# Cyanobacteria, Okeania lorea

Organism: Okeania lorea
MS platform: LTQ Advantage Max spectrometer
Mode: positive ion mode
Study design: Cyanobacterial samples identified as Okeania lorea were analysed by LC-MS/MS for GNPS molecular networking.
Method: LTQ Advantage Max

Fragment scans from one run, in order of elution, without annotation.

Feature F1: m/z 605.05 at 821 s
#1 310.238  389
#2 393.202  452
#3 393.885  455
#4 474.205  448
#5 504.562  485
#6 534.356  399
#7 568.515  487
#8 572.703  775
#9 587.349  999
#10 595.539  932

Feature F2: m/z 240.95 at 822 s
#1 109.939  89
#2 139.995  270
#3 141.180  163
#4 151.966  509
#5 194.045  311
#6 196.003  76
#7 213.069  999

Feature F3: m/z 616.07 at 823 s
#1 470.456  135
#2 537.146  58
#3 551.046  999
#4 552.633  40

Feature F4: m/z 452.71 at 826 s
#1 235.276  411
#2 253.133  503
#3 287.174  652
#4 301.249  540
#5 321.077  339
#6 397.095  992
#7 420.743  755
#8 422.261  400
#9 434.095  592
#10 442.912  999

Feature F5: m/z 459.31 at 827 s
#1 146.057  159
#2 246.096  804
#3 346.238  999
#4 412.696  83
#5 413.343  161
#6 440.270  41
#7 441.063  160

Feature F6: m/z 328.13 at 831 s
#1 146.896  351
#2 161.132  561
#3 174.205  693
#4 213.936  551
#5 218.200  396
#6 235.941  999
#7 248.179  461
#8 292.004  471
#9 310.243  891
#10 319.696  703

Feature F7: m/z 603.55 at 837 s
#1 355.250  649
#2 467.176  137
#3 482.956  211
#4 488.881  259
#5 564.423  255
#6 566.482  287
#7 567.475  431
#8 568.502  195
#9 570.802  144
#10 585.213  999

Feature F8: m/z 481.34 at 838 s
#1 240.740  44
#2 354.258  999
#3 368.109  180

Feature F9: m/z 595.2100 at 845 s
#1 444.443  354
#2 449.730  319
#3 529.724  607
#4 535.172  340
#5 539.586  572
#6 548.175  486
#7 559.072  759
#8 563.349  391
#9 576.420  999
#10 577.151  400

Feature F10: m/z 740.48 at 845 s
#1 589.958  305
#2 635.446  510
#3 641.150  232
#4 665.112  294
#5 667.416  999
#6 682.420  282
#7 695.315  413
#8 707.249  257
#9 709.553  278
#10 721.916  593

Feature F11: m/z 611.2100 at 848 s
#1 361.005  443
#2 464.036  433
#3 505.213  329
#4 515.239  530
#5 531.143  401
#6 545.004  538
#7 545.834  990
#8 574.629  542
#9 578.103  999
#10 592.553  446

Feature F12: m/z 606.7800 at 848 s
#1 461.159  70
#2 461.779  188
#3 533.264  83
#4 542.055  999
#5 543.363  43
